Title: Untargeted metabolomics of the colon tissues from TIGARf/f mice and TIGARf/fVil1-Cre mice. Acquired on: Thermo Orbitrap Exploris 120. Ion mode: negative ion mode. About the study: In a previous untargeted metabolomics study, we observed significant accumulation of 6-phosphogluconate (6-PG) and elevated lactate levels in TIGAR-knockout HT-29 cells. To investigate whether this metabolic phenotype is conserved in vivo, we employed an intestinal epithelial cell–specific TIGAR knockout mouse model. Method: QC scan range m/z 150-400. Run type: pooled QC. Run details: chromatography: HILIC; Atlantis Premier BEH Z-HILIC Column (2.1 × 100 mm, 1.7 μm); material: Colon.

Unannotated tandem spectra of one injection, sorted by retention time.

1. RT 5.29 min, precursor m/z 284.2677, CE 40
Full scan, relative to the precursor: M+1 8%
    203.0873 [100%]
    202.0788 [88%]
    201.0717 [54%]
    284.2698 [16%]
    247.8610 [3%]
    61.9887 [3%]
    184.9012 [3%]
    69.0984 [3%]

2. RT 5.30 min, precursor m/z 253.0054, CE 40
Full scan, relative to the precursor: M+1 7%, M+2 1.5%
    202.0788 [100%]
    203.0876 [96%]
    61.9884 [75%]
    201.0716 [50%]
    168.0277 [9%]
    100.0407 [6%]
    203.0514 [4%]
    192.8301 [4%]
    144.8416 [3%]

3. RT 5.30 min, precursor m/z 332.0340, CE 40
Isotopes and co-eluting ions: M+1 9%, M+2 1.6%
    168.0280 [100%]
    203.0873 [98%]
    202.0788 [97%]
    201.0718 [54%]
    250.0308 [41%]
    100.0410 [8%]
    85.8969 [3%]
    124.9522 [3%]
    220.8265 [3%]
    220.0375 [3%]

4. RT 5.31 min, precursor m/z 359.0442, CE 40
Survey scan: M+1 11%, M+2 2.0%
    168.0280 [100%]
    359.0447 [65%]
    203.0870 [40%]
    202.0788 [38%]
    100.0405 [22%]
    201.0717 [20%]
    140.0327 [5%]
    142.0482 [2%]
    316.8156 [1%]
    130.0522 [1%]

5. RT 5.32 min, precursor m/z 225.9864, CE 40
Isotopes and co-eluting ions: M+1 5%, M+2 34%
    203.0875 [100%]
    202.0788 [90%]
    201.0715 [46%]
    168.0280 [32%]
    61.9886 [10%]
    100.0407 [6%]
    225.9870 [5%]
    203.0514 [3%]
    134.9983 [2%]

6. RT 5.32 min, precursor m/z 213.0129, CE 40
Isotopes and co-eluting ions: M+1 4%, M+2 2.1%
    203.0871 [100%]
    202.0788 [93%]
    201.0719 [50%]
    61.9885 [26%]
    128.0358 [12%]
    209.7991 [4%]
    116.8509 [3%]
    51.9124 [3%]

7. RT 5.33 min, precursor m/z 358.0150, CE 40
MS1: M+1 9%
    202.0788 [100%]
    203.0872 [97%]
    201.0711 [54%]
    273.0383 [42%]
    110.9854 [17%]
    78.9591 [15%]
    241.0165 [4%]
    203.0508 [3%]
    330.1346 [3%]
    235.1857 [3%]

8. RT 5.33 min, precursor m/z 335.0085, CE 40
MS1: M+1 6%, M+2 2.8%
    202.0788 [100%]
    203.0869 [94%]
    201.0715 [43%]
    61.9884 [37%]
    253.0078 [6%]
    168.0287 [5%]
    313.2896 [4%]
    202.9780 [3%]
    175.9934 [3%]

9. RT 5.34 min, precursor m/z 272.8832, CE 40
    78.9591 [100%]
    110.9854 [99%]
    203.0869 [71%]
    202.0788 [58%]
    201.0719 [34%]
    116.9287 [27%]
    241.0112 [21%]
    96.9697 [5%]
    272.8831 [5%]
    202.9765 [3%]

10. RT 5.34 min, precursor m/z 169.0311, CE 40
    169.0291 [100%]
    55.1690 [61%]
    55.6618 [58%]
    112.1499 [57%]

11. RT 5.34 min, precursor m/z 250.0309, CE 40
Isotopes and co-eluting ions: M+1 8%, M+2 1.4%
    203.0869 [100%]
    202.0788 [92%]
    201.0713 [47%]
    84.9907 [12%]
    169.0319 [7%]
    168.0279 [4%]
    130.0503 [3%]
    94.0031 [3%]
    126.8439 [3%]

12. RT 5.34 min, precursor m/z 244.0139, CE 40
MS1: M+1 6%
    202.0788 [100%]
    203.0875 [99%]
    201.0714 [59%]
    244.0156 [5%]

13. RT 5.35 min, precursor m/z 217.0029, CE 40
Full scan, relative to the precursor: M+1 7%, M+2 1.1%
    203.0871 [100%]
    202.0788 [96%]
    201.0716 [46%]
    59.0140 [11%]
    60.0174 [9%]
    202.1027 [5%]
    175.9957 [4%]
    162.8784 [3%]
    73.9268 [3%]

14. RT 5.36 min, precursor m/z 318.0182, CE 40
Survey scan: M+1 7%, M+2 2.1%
    203.0871 [100%]
    202.0788 [96%]
    201.0714 [46%]
    154.0124 [37%]
    236.0158 [17%]
    71.0140 [4%]
    290.2310 [4%]
    202.0545 [2%]

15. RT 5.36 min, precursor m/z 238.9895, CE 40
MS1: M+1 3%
    203.0869 [100%]
    202.0788 [94%]
    201.0713 [44%]
    61.9884 [35%]
    223.0288 [7%]
    59.0140 [5%]
    217.9781 [4%]
    83.9019 [4%]
    202.9759 [3%]
    77.0116 [3%]
    53.9573 [3%]
    201.0499 [3%]
    202.0562 [2%]

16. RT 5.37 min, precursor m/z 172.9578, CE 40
    59.0141 [100%]
    87.5912 [56%]
    52.2985 [55%]
    64.9294 [52%]
    65.4969 [52%]

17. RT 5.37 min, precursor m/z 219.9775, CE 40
    203.0871 [100%]
    202.0788 [97%]
    201.0717 [50%]
    61.9884 [28%]
    136.9640 [3%]

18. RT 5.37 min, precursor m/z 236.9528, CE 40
    203.0874 [100%]
    202.0788 [99%]
    201.0715 [53%]
    116.9286 [34%]
    59.0141 [13%]
    154.0143 [4%]
    155.0158 [4%]
    161.8557 [3%]
    83.9803 [3%]

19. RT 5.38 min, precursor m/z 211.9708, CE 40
    203.0872 [100%]
    202.0788 [97%]
    201.0719 [50%]
    126.9053 [19%]
    154.0130 [9%]
    64.9706 [5%]
    54.9233 [3%]
    105.8600 [3%]
    202.0587 [2%]

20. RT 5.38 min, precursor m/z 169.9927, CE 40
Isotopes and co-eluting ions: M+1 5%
    124.4992 [100%]
    50.2759 [76%]
    67.1657 [74%]
    95.8149 [67%]

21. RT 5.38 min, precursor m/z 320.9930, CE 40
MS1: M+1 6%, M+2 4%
    203.0870 [100%]
    202.0788 [91%]
    201.0713 [52%]
    61.9884 [21%]
    238.9897 [5%]
    113.8604 [4%]
    65.0277 [3%]
    293.7849 [3%]

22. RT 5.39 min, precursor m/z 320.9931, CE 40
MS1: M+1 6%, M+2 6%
    203.0874 [100%]
    202.0788 [95%]
    201.0712 [50%]
    78.9592 [24%]
    96.9699 [13%]
    79.9442 [4%]
    117.9468 [3%]
    96.0174 [3%]

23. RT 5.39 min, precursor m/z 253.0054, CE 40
    203.0874 [100%]
    202.0788 [96%]
    201.0717 [47%]
    61.9885 [6%]
    202.9766 [5%]
    185.2247 [3%]
    85.8934 [3%]
    248.8763 [3%]
    183.1837 [3%]

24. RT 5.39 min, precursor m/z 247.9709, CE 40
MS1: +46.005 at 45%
    203.0870 [100%]
    202.0788 [92%]
    201.0715 [51%]
    202.9784 [4%]
    144.9558 [4%]
    202.0535 [3%]
    166.0560 [3%]
    229.9662 [3%]

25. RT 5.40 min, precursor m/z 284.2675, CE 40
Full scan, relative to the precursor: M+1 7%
    202.0788 [100%]
    203.0874 [91%]
    201.0712 [50%]
    284.2690 [11%]
    202.1026 [6%]
    61.9885 [4%]
    267.1972 [4%]
    76.9378 [3%]
    170.2199 [3%]

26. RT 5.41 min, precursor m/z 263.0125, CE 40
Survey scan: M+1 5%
    202.0788 [100%]
    203.0872 [99%]
    201.0715 [58%]
    59.0140 [8%]
    103.9757 [4%]
    202.9784 [3%]

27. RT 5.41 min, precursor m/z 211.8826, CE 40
    203.0872 [100%]
    202.0788 [97%]
    201.0714 [56%]
    126.9053 [20%]
    154.0123 [7%]
    66.8966 [3%]
    202.0585 [2%]

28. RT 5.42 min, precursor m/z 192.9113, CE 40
    192.9117 [100%]
    59.0138 [58%]
    87.1964 [46%]

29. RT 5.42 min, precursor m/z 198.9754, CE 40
    96.9373 [100%]
    133.3542 [96%]
    109.9082 [86%]

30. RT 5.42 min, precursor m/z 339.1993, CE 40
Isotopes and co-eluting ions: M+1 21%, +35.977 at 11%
    203.0868 [100%]
    202.0788 [79%]
    201.0713 [56%]
    339.1996 [10%]
    183.0127 [3%]
    72.9445 [2%]
    283.1409 [2%]

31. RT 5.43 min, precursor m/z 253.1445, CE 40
    202.0788 [100%]
    203.0871 [93%]
    201.0715 [57%]
    61.9883 [4%]
    202.9784 [3%]
    100.8989 [3%]
    55.9159 [3%]

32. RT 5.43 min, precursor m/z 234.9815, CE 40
    202.0788 [100%]
    203.0874 [98%]
    201.0717 [58%]
    59.0139 [32%]
    168.9899 [4%]
    202.9788 [4%]
    126.8934 [3%]

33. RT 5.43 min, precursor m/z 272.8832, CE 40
    203.0873 [100%]
    202.0788 [89%]
    201.0713 [49%]
    116.9286 [25%]
    272.8844 [4%]
    164.1837 [3%]
    202.0578 [2%]

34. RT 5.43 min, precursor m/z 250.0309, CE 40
    203.0872 [100%]
    202.0788 [86%]
    201.0716 [43%]
    168.0278 [11%]
    203.0535 [4%]
    202.9778 [3%]
    219.0821 [3%]
    212.1350 [3%]
    56.9953 [3%]
    186.7744 [3%]

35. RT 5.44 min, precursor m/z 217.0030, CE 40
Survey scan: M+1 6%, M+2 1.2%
    203.0875 [100%]
    202.0788 [93%]
    201.0717 [61%]
    59.0139 [13%]
    201.0496 [4%]
    60.0173 [4%]
    202.0559 [2%]

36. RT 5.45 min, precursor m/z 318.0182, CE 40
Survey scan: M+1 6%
    203.0874 [100%]
    202.0788 [92%]
    201.0714 [57%]
    154.0128 [21%]
    236.0156 [9%]
    92.1131 [3%]
    127.1650 [3%]
    305.2452 [3%]
    163.0909 [3%]
    55.9183 [3%]
    174.8194 [3%]
    230.7840 [2%]

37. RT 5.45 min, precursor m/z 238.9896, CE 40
    203.0873 [100%]
    202.0788 [95%]
    201.0716 [45%]
    61.9884 [16%]
    202.1030 [5%]
    223.0295 [5%]
    203.0512 [3%]

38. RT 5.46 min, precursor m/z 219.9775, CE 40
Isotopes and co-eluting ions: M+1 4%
    203.0872 [100%]
    202.0788 [99%]
    201.0715 [49%]
    61.9883 [27%]
    163.2023 [3%]
    108.0461 [3%]
    88.1118 [3%]
    108.0699 [3%]
    148.9825 [3%]

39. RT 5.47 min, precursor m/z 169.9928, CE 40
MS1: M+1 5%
    71.1764 [100%]
    165.9605 [90%]

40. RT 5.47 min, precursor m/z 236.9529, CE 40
    203.0876 [100%]
    202.0788 [90%]
    201.0718 [56%]
    116.9290 [28%]
    59.0140 [15%]
